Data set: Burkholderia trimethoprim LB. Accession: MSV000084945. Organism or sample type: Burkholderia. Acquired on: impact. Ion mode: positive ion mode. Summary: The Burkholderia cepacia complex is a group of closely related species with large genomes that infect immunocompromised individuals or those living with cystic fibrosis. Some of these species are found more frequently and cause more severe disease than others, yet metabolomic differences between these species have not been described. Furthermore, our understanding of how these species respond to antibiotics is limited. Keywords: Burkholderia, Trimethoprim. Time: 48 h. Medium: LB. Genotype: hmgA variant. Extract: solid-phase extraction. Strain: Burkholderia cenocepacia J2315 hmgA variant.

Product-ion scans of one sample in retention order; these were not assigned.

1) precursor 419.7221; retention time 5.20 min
70.069|0.611
86.101|0.070
116.077|0.053
120.089|0.054
127.093|0.075
155.091|0.246
183.160|0.159
213.100|0.085
217.147|0.141
230.128|1.000
231.131|0.103
245.143|0.095
252.149|0.055
365.242|0.106

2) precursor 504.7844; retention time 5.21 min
70.069|0.275
72.085|0.046
86.101|0.046
101.077|0.046
133.069|0.046
197.140|0.040
213.100|0.080
226.133|0.158
229.169|0.052
230.128|1.000
231.131|0.105
325.209|0.037
339.225|0.065
468.276|0.043

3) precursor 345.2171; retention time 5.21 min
70.069|0.560
86.101|0.253
110.078|0.658
116.078|1.000
117.081|0.051
138.074|0.053
166.072|0.174
178.145|0.115
223.169|0.212
229.169|0.218
233.155|0.049
234.139|0.121
251.166|0.416
252.170|0.066

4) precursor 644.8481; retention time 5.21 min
70.069|0.193
127.094|0.113
155.091|0.257
199.120|0.076
217.147|0.156
227.117|0.215
229.169|1.000
230.172|0.132
245.144|0.107
344.203|0.496
345.207|0.104
530.331|0.681
531.334|0.214
588.340|0.074

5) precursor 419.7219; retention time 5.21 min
70.069|0.580
86.101|0.071
127.094|0.053
133.069|0.050
155.091|0.288
183.161|0.163
213.100|0.102
217.147|0.182
230.128|1.000
231.131|0.116
245.144|0.096
252.151|0.054
337.245|0.064
365.242|0.129

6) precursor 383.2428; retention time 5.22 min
70.069|0.752
72.085|0.219
86.101|0.695
116.078|0.175
130.058|0.123
147.086|0.346
169.144|0.193
183.161|0.117
185.177|0.486
201.137|0.106
213.173|0.377
244.145|1.000
245.146|0.164
310.232|0.135

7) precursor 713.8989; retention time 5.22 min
70.069|0.332
86.101|0.358
110.078|1.000
183.160|0.179
200.152|0.712
215.154|0.592
228.148|0.239
229.169|0.561
230.128|0.256
235.133|0.201
253.144|0.256
530.334|0.208
600.382|0.423
600.881|0.214

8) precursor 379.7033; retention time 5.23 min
70.069|1.000
72.085|0.707
102.061|0.255
118.093|0.702
120.088|0.203
143.126|0.332
171.123|0.376
199.120|0.140
217.147|0.452
227.117|0.204
229.133|0.168
245.144|0.250
268.183|0.167
344.204|0.312

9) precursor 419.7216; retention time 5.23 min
70.069|0.559
86.101|0.079
120.088|0.063
127.094|0.057
155.091|0.283
183.160|0.164
213.100|0.089
217.147|0.136
230.128|1.000
231.131|0.099
245.144|0.105
252.150|0.051
337.245|0.070
365.241|0.129

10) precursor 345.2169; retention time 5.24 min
70.069|0.538
86.102|0.285
110.078|0.781
111.080|0.064
116.078|1.000
117.082|0.070
166.071|0.180
178.144|0.184
217.164|0.053
223.169|0.241
229.169|0.241
234.138|0.126
251.166|0.402
252.169|0.057

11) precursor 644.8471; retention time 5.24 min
70.069|0.205
120.088|0.079
127.094|0.113
155.091|0.253
217.147|0.153
227.117|0.214
229.169|1.000
230.172|0.122
245.143|0.110
344.204|0.490
345.207|0.102
530.332|0.650
531.334|0.195
588.341|0.077

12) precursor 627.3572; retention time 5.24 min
70.069|0.480
147.122|0.183
155.091|0.211
171.160|0.223
199.156|0.207
217.147|0.349
229.169|0.833
245.143|0.385
286.194|0.341
383.253|0.632
472.308|0.187
527.834|1.000
528.335|0.591
528.836|0.206

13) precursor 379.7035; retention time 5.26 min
70.069|1.000
72.085|0.714
102.061|0.242
118.093|0.730
120.088|0.215
143.126|0.337
171.123|0.373
199.120|0.165
217.147|0.457
227.117|0.226
229.133|0.172
245.144|0.264
268.183|0.169
344.204|0.336

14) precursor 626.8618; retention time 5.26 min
70.069|0.611
147.122|0.202
155.091|0.252
171.160|0.259
217.147|0.376
229.169|0.926
245.144|0.400
246.196|0.213
286.195|0.404
383.254|0.644
472.309|0.221
527.834|1.000
528.337|0.625
528.837|0.204

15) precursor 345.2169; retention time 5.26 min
70.069|0.686
86.102|0.290
110.078|0.789
116.078|1.000
117.080|0.063
138.075|0.061
166.070|0.186
178.145|0.146
221.118|0.057
223.169|0.241
229.169|0.240
233.154|0.054
234.139|0.108
251.166|0.394

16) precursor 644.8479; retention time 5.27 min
70.069|0.227
120.088|0.104
127.094|0.128
155.091|0.267
199.120|0.075
217.147|0.166
227.117|0.195
229.169|1.000
230.173|0.124
245.144|0.124
344.204|0.436
345.207|0.092
530.331|0.517
531.335|0.177

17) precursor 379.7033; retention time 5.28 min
70.069|1.000
72.085|0.700
102.061|0.282
118.093|0.771
120.088|0.201
143.126|0.325
171.123|0.369
199.120|0.160
217.147|0.458
227.117|0.208
229.133|0.190
245.144|0.249
268.182|0.172
344.204|0.332

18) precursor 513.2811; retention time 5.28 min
70.069|0.250
72.085|0.117
84.049|0.058
86.101|0.060
120.088|0.136
171.159|0.222
199.157|0.216
217.147|0.113
245.129|1.000
246.132|0.123
342.203|0.125
414.245|0.209
414.746|0.093
455.294|0.075

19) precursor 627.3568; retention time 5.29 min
70.069|0.380
155.091|0.297
171.160|0.122
183.161|0.198
217.147|0.326
229.168|1.000
245.143|0.263
286.194|0.411
328.245|0.139
383.253|0.712
384.257|0.124
527.834|0.453
528.335|0.270
528.838|0.128

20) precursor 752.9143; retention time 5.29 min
70.069|0.152
215.152|0.373
217.148|0.180
226.133|0.084
227.117|0.250
245.143|0.149
263.155|0.115
268.182|0.119
326.191|0.119
340.184|0.104
344.204|1.000
588.340|0.136
653.403|0.207
751.414|0.281

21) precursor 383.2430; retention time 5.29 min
70.069|0.620
72.085|0.218
84.049|0.117
86.101|0.572
116.077|0.119
130.057|0.163
147.085|0.344
169.144|0.212
183.160|0.122
185.176|0.541
213.173|0.372
227.117|0.124
244.144|1.000
245.147|0.129

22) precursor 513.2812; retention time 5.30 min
70.069|0.246
72.085|0.123
84.049|0.061
120.088|0.150
171.160|0.218
195.125|0.048
199.156|0.213
217.147|0.109
245.129|1.000
246.132|0.111
342.204|0.125
414.245|0.217
414.747|0.090
455.295|0.069

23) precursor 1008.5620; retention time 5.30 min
226.132|0.401
230.128|0.434
325.208|0.384
339.224|0.469
438.299|0.383
468.275|0.732
469.279|0.176
567.350|0.988
568.353|0.281
581.367|0.453
652.445|0.258
680.442|1.000
681.445|0.368
779.516|0.409

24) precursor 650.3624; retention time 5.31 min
70.069|0.203
86.102|0.052
129.110|0.068
133.069|0.058
213.100|0.120
226.132|0.112
230.128|1.000
231.131|0.099
244.144|0.071
292.184|0.064
329.203|0.044
339.224|0.068
391.258|0.044
468.277|0.102

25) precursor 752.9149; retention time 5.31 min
70.069|0.155
215.152|0.470
217.147|0.170
226.133|0.123
227.117|0.251
245.144|0.157
263.155|0.084
268.182|0.106
326.193|0.113
340.183|0.137
344.204|1.000
588.342|0.159
653.403|0.239
654.406|0.090

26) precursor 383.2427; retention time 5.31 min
70.069|0.554
72.085|0.188
86.101|0.490
116.077|0.095
130.058|0.171
147.085|0.299
169.144|0.139
185.176|0.452
211.157|0.101
213.173|0.367
227.117|0.110
244.144|1.000
245.148|0.144
326.265|0.103

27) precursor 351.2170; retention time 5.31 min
70.069|0.770
71.073|0.052
86.101|0.239
95.066|0.317
122.079|0.865
123.082|0.066
150.075|0.053
183.160|0.135
229.169|1.000
230.171|0.132
235.170|0.551
236.171|0.060
263.167|0.625
264.168|0.091

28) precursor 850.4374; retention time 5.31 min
132.089|0.153
183.160|0.073
201.151|0.509
202.154|0.069
229.148|0.435
230.128|0.436
257.144|1.000
258.148|0.149
349.246|0.178
377.242|0.082
411.229|0.358
412.231|0.077
593.381|0.120
621.381|0.072

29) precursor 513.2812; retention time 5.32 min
70.069|0.245
72.085|0.117
84.049|0.063
120.088|0.151
171.160|0.234
195.125|0.055
199.156|0.197
217.147|0.115
245.129|1.000
246.132|0.114
342.203|0.140
414.245|0.215
414.746|0.092
455.295|0.066

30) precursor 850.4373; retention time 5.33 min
132.089|0.129
183.160|0.072
201.151|0.474
202.154|0.068
229.148|0.444
230.128|0.395
257.144|1.000
258.148|0.137
349.246|0.178
377.244|0.088
411.229|0.333
412.233|0.070
593.383|0.110
621.379|0.076

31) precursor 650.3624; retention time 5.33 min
70.069|0.297
86.101|0.112
129.110|0.103
133.068|0.056
213.101|0.108
226.133|0.176
229.169|0.082
230.128|1.000
231.131|0.117
244.144|0.180
292.184|0.066
326.227|0.072
339.224|0.075
468.278|0.109

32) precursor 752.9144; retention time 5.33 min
70.069|0.253
215.152|0.748
217.095|0.132
217.146|0.192
226.133|0.151
227.117|0.228
229.169|0.147
245.144|0.188
340.183|0.210
344.204|1.000
453.274|0.135
588.341|0.159
653.403|0.494
654.406|0.163

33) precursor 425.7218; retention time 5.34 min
70.069|0.570
86.101|0.094
110.078|0.096
116.078|0.111
132.089|0.379
167.092|0.069
201.151|0.365
213.100|0.113
229.148|0.165
230.128|1.000
231.131|0.109
257.144|0.307
258.147|0.063
411.227|0.063

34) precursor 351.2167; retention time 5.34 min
70.069|0.921
86.101|0.258
95.066|0.289
110.077|0.066
122.079|0.812
150.075|0.070
183.161|0.162
229.169|1.000
230.172|0.126
235.170|0.526
236.173|0.082
263.167|0.646
264.171|0.154

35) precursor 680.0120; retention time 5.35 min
70.069|0.552
104.059|0.248
118.093|0.258
120.087|0.513
205.131|1.000
212.152|0.238
226.132|0.394
266.141|0.279
314.671|0.431
323.191|0.343
363.200|0.293
527.316|0.611
641.034|0.252
674.393|0.272

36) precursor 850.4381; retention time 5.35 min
132.088|0.154
183.161|0.085
201.151|0.539
202.154|0.075
229.148|0.528
230.128|0.447
257.144|1.000
258.148|0.175
264.151|0.083
349.245|0.184
377.243|0.085
411.229|0.336
412.234|0.073
593.383|0.119

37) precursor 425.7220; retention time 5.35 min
70.069|0.885
72.085|0.083
86.101|0.233
110.078|0.205
116.078|0.230
132.089|0.410
136.084|0.090
201.151|0.429
213.100|0.135
223.169|0.096
229.147|0.211
230.128|1.000
231.130|0.131
257.145|0.371

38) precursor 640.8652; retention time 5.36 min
70.069|0.507
171.159|0.261
199.157|0.161
201.151|0.263
217.147|0.254
229.148|0.200
229.168|0.178
244.144|0.391
245.145|0.276
257.145|0.252
274.205|0.228
541.838|1.000
542.339|0.691
542.842|0.237

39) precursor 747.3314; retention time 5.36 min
70.069|0.738
84.086|0.107
86.102|0.063
129.110|0.174
147.122|0.217
183.161|0.067
217.146|0.080
226.169|0.165
229.170|0.080
232.079|0.146
244.181|1.000
245.184|0.120
260.075|0.068
357.135|0.240

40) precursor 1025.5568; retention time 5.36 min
245.130|0.302
342.204|0.446
355.183|0.160
455.295|0.516
456.298|0.124
472.323|0.177
486.301|0.152
555.366|0.126
583.362|1.000
584.366|0.331
682.437|0.132
781.511|0.221
827.483|0.959
828.486|0.447

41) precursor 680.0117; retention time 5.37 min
70.069|0.487
120.088|0.587
205.131|1.000
226.133|0.410
245.129|0.254
266.142|0.378
278.167|0.235
314.672|0.368
323.192|0.376
363.201|0.259
419.747|0.265
527.315|0.526
674.056|0.238
674.394|0.239

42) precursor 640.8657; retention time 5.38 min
70.069|0.720
132.089|0.364
171.159|0.206
183.161|0.219
201.151|0.897
211.157|0.250
217.147|0.256
229.148|0.646
229.168|0.374
244.144|1.000
245.145|0.340
257.144|0.839
541.838|0.972
542.339|0.666

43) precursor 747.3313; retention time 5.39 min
70.069|0.715
84.086|0.075
86.102|0.055
129.110|0.167
147.122|0.238
213.136|0.053
217.147|0.068
226.169|0.168
232.078|0.149
244.181|1.000
245.184|0.114
260.075|0.064
329.138|0.065
357.134|0.239

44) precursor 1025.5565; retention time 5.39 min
245.129|0.252
342.203|0.378
355.184|0.139
455.294|0.452
456.299|0.117
472.323|0.163
486.302|0.141
555.367|0.128
583.361|1.000
584.365|0.322
682.436|0.123
781.510|0.219
827.483|0.902
828.486|0.404

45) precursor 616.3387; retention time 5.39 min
70.069|1.000
116.077|0.763
136.084|0.622
143.126|0.472
183.161|0.401
217.148|0.450
233.143|0.538
235.159|0.383
263.156|0.392
337.244|0.362
359.216|0.459
484.298|0.331
531.326|0.582
531.828|0.321

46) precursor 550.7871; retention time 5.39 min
70.069|0.368
86.101|0.083
116.078|0.088
136.084|0.179
155.091|0.127
183.160|0.148
213.100|0.098
217.147|0.121
230.128|1.000
231.130|0.108
235.159|0.091
245.144|0.106
263.155|0.147
337.245|0.136

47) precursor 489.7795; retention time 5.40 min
70.069|1.000
86.101|0.739
116.077|0.119
120.088|0.140
173.139|0.313
183.161|0.976
201.136|0.131
211.157|0.442
226.133|0.379
229.169|0.870
279.189|0.121
326.228|0.819
327.231|0.138
340.184|0.264

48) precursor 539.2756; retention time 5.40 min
70.069|0.657
86.102|0.232
110.078|0.255
116.078|0.243
167.092|0.340
185.177|0.243
213.174|0.162
215.152|1.000
217.147|0.282
226.170|0.231
229.169|0.210
253.146|0.113
328.244|0.103
427.282|0.111

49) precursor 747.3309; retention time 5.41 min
70.069|0.719
84.086|0.086
129.110|0.197
130.094|0.054
147.122|0.227
217.147|0.085
226.170|0.157
232.078|0.140
244.181|1.000
245.138|0.074
245.184|0.114
260.075|0.071
329.137|0.063
357.134|0.256

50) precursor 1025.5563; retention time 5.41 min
245.129|0.246
342.203|0.389
355.183|0.139
455.295|0.464
456.298|0.132
472.323|0.153
486.302|0.136
555.365|0.126
583.361|1.000
584.365|0.320
682.437|0.131
781.510|0.241
827.482|0.968
828.485|0.434

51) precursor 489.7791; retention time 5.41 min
70.069|0.871
86.101|0.485
173.139|0.469
183.160|0.756
201.136|0.162
211.157|0.325
226.133|0.369
229.169|0.958
230.172|0.135
326.228|1.000
327.232|0.207
340.183|0.329
376.246|0.121
453.273|0.128

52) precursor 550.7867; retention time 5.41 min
70.069|0.348
116.078|0.074
136.084|0.194
155.091|0.121
183.160|0.158
213.101|0.079
217.147|0.110
230.128|1.000
231.131|0.104
235.159|0.119
245.143|0.102
252.150|0.075
263.156|0.130
337.245|0.148

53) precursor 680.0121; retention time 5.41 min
70.069|0.922
110.078|0.530
120.088|0.703
205.131|1.000
226.133|0.574
229.169|0.431
244.145|0.385
266.142|0.465
278.170|0.379
323.192|0.356
363.201|0.386
527.317|0.665
641.034|0.352
678.426|0.452

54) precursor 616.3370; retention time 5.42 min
70.069|0.708
116.078|0.312
136.084|1.000
183.160|0.364
217.147|0.739
235.159|0.649
245.144|0.313
262.156|0.330
263.156|0.608
337.245|0.683
359.216|0.837
365.241|0.334
484.297|0.720
484.798|0.367

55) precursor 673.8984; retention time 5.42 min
70.069|0.183
86.101|0.080
129.109|0.064
147.085|0.229
183.161|0.124
211.157|0.149
226.133|0.097
227.118|0.073
229.169|0.116
244.144|1.000
245.146|0.165
339.225|0.058
342.261|0.079
671.421|0.066

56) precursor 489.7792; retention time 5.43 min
70.069|0.715
86.102|0.387
173.139|0.429
183.160|0.514
201.136|0.151
211.157|0.216
226.133|0.366
229.169|0.879
230.172|0.108
326.228|1.000
327.231|0.175
340.183|0.281
389.752|0.085
453.275|0.122

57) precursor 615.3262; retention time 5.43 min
70.069|0.563
136.084|1.000
155.091|0.220
183.161|0.252
217.147|0.639
235.159|0.650
245.143|0.274
262.156|0.282
263.156|0.668
337.245|0.588
359.215|0.895
365.242|0.356
484.296|0.620
484.798|0.342

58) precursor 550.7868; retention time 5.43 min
70.069|0.301
136.084|0.168
155.091|0.113
183.160|0.164
213.100|0.075
217.147|0.087
230.128|1.000
231.130|0.104
235.158|0.136
245.143|0.099
252.150|0.070
263.156|0.133
337.245|0.130
419.752|0.070

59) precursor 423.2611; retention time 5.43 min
70.069|0.310
86.101|0.224
110.078|0.475
116.077|1.000
117.081|0.058
178.145|0.049
183.160|0.050
223.170|0.061
251.167|0.046
276.163|0.043
294.174|0.065
351.759|0.093
352.260|0.039
407.265|0.044

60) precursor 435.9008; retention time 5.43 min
70.069|0.772
86.102|0.228
110.078|0.217
116.077|1.000
167.092|0.480
183.160|0.096
185.104|0.185
215.099|0.102
217.147|0.248
226.169|0.120
231.138|0.218
233.110|0.228
245.143|0.132
349.233|0.127

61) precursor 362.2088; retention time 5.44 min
70.069|0.715
86.102|0.235
110.078|1.000
111.080|0.077
116.077|0.765
120.088|0.113
138.075|0.069
166.071|0.101
178.144|0.151
223.169|0.272
251.166|0.272
263.155|0.410
268.124|0.073
285.153|0.184

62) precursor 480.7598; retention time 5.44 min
70.069|0.849
86.101|0.349
116.077|0.233
129.110|0.885
167.092|0.643
185.104|0.661
217.147|0.445
226.169|0.853
229.168|0.181
233.110|0.751
261.107|0.479
350.745|1.000
351.247|0.431
456.348|0.238

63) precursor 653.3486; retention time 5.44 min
70.069|0.766
86.101|0.300
116.077|0.440
183.160|0.489
185.103|0.354
211.157|0.481
217.147|0.449
229.169|0.254
233.110|0.372
244.144|0.832
245.146|0.237
263.156|0.439
326.228|0.260
360.215|1.000

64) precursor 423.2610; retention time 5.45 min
70.069|0.251
72.085|0.035
86.101|0.186
110.078|0.490
116.077|1.000
117.081|0.047
178.144|0.040
183.161|0.035
223.170|0.055
251.166|0.038
276.163|0.035
294.175|0.075
351.759|0.097
352.261|0.035

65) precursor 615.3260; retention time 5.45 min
70.069|0.636
136.084|0.990
183.161|0.369
217.147|0.760
235.159|0.717
245.144|0.363
262.155|0.447
263.155|0.687
337.245|0.667
359.215|1.000
360.217|0.249
365.242|0.400
484.297|0.671
484.798|0.420

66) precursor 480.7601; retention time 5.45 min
70.069|0.731
86.102|0.326
116.077|0.205
129.110|0.927
167.092|0.598
185.104|0.604
217.147|0.500
226.169|0.847
229.169|0.186
233.110|0.667
261.106|0.422
350.745|1.000
351.247|0.399
456.347|0.220

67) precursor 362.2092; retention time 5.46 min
70.069|0.711
86.101|0.220
110.078|1.000
111.081|0.057
116.077|0.716
120.088|0.076
166.072|0.090
178.145|0.165
223.169|0.327
251.166|0.328
263.156|0.415
264.158|0.069
268.125|0.071
285.153|0.177

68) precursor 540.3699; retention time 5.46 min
70.069|0.230
72.085|0.041
86.101|0.208
185.176|0.231
213.173|0.112
215.152|1.000
216.155|0.100
229.169|0.045
244.144|0.042
326.265|0.064
328.243|0.127

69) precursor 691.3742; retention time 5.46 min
70.069|0.683
86.102|0.366
169.144|1.000
183.160|0.319
185.176|0.669
197.141|0.442
211.158|0.343
213.173|0.442
226.133|0.314
229.169|0.535
244.181|0.561
487.275|0.267
585.342|0.276
689.474|0.299

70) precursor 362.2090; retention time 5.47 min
70.069|0.715
86.102|0.197
110.078|1.000
111.081|0.066
116.077|0.714
138.075|0.070
166.071|0.102
178.145|0.200
223.170|0.310
251.166|0.318
263.156|0.526
264.160|0.090
268.125|0.067
285.152|0.179

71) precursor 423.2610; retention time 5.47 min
70.069|0.290
72.085|0.038
86.101|0.222
110.078|0.495
116.077|1.000
117.081|0.047
178.145|0.050
183.161|0.049
223.169|0.070
276.162|0.039
294.176|0.077
351.758|0.098
379.270|0.046
407.266|0.040

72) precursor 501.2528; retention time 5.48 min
70.069|0.373
86.101|0.041
120.087|0.051
133.069|0.055
136.084|0.060
155.091|0.127
183.161|0.096
213.100|0.094
217.146|0.052
230.128|1.000
231.132|0.104
233.143|0.052
261.141|0.043
337.246|0.042

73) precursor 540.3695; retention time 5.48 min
70.069|0.299
72.085|0.042
86.102|0.239
110.077|0.041
116.077|0.041
185.176|0.242
213.173|0.126
215.152|1.000
216.155|0.119
229.168|0.051
244.144|0.093
245.130|0.047
326.265|0.066
328.244|0.127

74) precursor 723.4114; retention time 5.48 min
70.069|0.275
110.078|0.373
183.161|0.228
211.157|0.257
217.147|0.080
223.169|0.515
224.172|0.081
245.132|0.106
251.166|0.434
263.155|1.000
264.159|0.150
285.152|0.261
398.243|0.096
723.411|0.093

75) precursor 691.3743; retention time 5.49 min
70.069|0.691
86.102|0.448
155.090|0.307
169.143|0.969
183.160|0.999
185.176|0.519
197.140|0.476
211.157|1.000
213.175|0.426
229.169|0.680
244.181|0.561
251.166|0.414
392.242|0.462
689.476|0.627

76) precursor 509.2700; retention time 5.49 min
70.069|0.564
120.088|0.266
129.110|0.271
167.091|0.156
171.160|0.224
185.103|0.197
199.156|0.184
217.147|0.283
226.169|0.245
233.110|0.186
245.129|1.000
379.258|0.417
379.759|0.178
414.245|0.231

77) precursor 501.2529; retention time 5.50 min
70.069|0.387
120.088|0.057
133.069|0.060
136.084|0.082
155.091|0.125
183.160|0.078
213.100|0.092
217.147|0.052
230.128|1.000
231.131|0.107
233.144|0.056
245.144|0.040
261.140|0.045
337.245|0.045

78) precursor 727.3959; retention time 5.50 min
70.069|0.235
183.160|0.162
211.157|0.202
217.146|0.160
244.181|0.172
245.129|1.000
263.155|0.166
328.244|0.187
337.244|0.193
365.241|0.208
482.328|0.553
483.329|0.179
530.332|0.357
724.467|0.160

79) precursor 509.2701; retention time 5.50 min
70.069|0.537
72.085|0.174
86.102|0.169
120.088|0.195
129.110|0.140
167.092|0.115
171.160|0.217
199.156|0.197
217.147|0.204
226.170|0.187
245.129|1.000
342.206|0.156
379.258|0.251
414.245|0.258

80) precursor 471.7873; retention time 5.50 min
70.069|0.370
86.101|0.359
110.077|0.328
116.078|1.000
155.093|0.054
169.144|0.068
178.145|0.054
183.160|0.069
215.154|0.049
223.169|0.071
229.168|0.111
251.167|0.091
334.211|0.056
414.286|0.084

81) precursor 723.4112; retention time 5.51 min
70.069|0.471
110.078|0.467
183.160|0.383
211.157|0.351
223.169|0.620
229.169|0.136
245.129|0.223
251.166|0.412
263.155|1.000
264.158|0.170
285.153|0.363
376.212|0.134
398.243|0.143
723.417|0.189

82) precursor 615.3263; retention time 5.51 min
70.069|0.919
86.101|0.342
136.084|0.980
155.091|0.324
183.160|0.596
217.147|0.831
235.159|0.735
245.143|0.379
260.166|0.333
263.156|0.765
337.245|0.636
359.215|1.000
365.241|0.365
484.297|0.631

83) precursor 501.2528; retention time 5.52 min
70.069|0.387
86.101|0.044
120.088|0.055
133.069|0.060
136.084|0.069
155.091|0.135
183.160|0.098
213.100|0.110
217.146|0.057
230.128|1.000
231.131|0.114
233.143|0.068
245.143|0.045
261.139|0.043

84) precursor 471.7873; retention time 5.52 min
70.069|0.380
86.101|0.273
110.078|0.312
116.078|1.000
117.081|0.072
155.092|0.066
169.144|0.062
178.144|0.057
183.159|0.057
223.169|0.081
229.169|0.071
251.167|0.071
400.286|0.052
414.286|0.084

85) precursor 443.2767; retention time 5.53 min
70.069|0.393
72.085|0.081
86.101|0.141
110.078|0.396
116.077|1.000
164.128|0.053
183.160|0.079
197.140|0.048
223.169|0.077
229.169|0.062
251.166|0.069
279.162|0.053
348.225|0.095
371.774|0.049

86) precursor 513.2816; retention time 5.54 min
70.069|0.221
72.085|0.111
84.049|0.056
120.088|0.131
171.160|0.204
195.125|0.054
199.156|0.197
217.147|0.097
245.128|1.000
246.132|0.117
342.203|0.144
414.245|0.321
414.746|0.139
455.294|0.080

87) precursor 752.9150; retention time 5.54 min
70.069|0.133
215.152|1.000
216.155|0.115
226.132|0.196
230.127|0.067
316.206|0.146
340.183|0.320
360.216|0.096
425.277|0.075
453.274|0.198
545.329|0.055
638.392|0.080
653.403|0.586
654.407|0.195

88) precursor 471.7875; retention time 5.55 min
70.069|0.335
86.101|0.291
110.078|0.293
116.077|1.000
117.081|0.063
169.144|0.055
178.144|0.063
183.160|0.060
211.157|0.054
223.169|0.082
229.168|0.047
251.167|0.063
334.208|0.051
414.286|0.072

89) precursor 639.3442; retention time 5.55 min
70.069|0.136
84.086|0.052
110.078|0.065
132.088|0.593
167.092|0.118
201.151|1.000
202.155|0.138
229.148|0.478
230.151|0.060
257.145|0.424
258.147|0.063
395.254|0.072
539.324|0.102
539.826|0.064

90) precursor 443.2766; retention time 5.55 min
70.069|0.325
72.085|0.106
86.102|0.129
110.078|0.379
116.077|1.000
117.081|0.056
164.129|0.062
183.161|0.075
223.169|0.090
229.169|0.066
251.167|0.072
348.224|0.068
385.773|0.075
393.772|0.051

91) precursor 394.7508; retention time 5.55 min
70.069|0.666
86.101|0.143
110.078|0.310
116.077|0.110
166.071|0.250
220.122|0.129
229.169|1.000
230.173|0.118
233.152|0.085
237.149|0.402
238.153|0.073
329.228|0.080
350.240|0.210
376.221|0.080
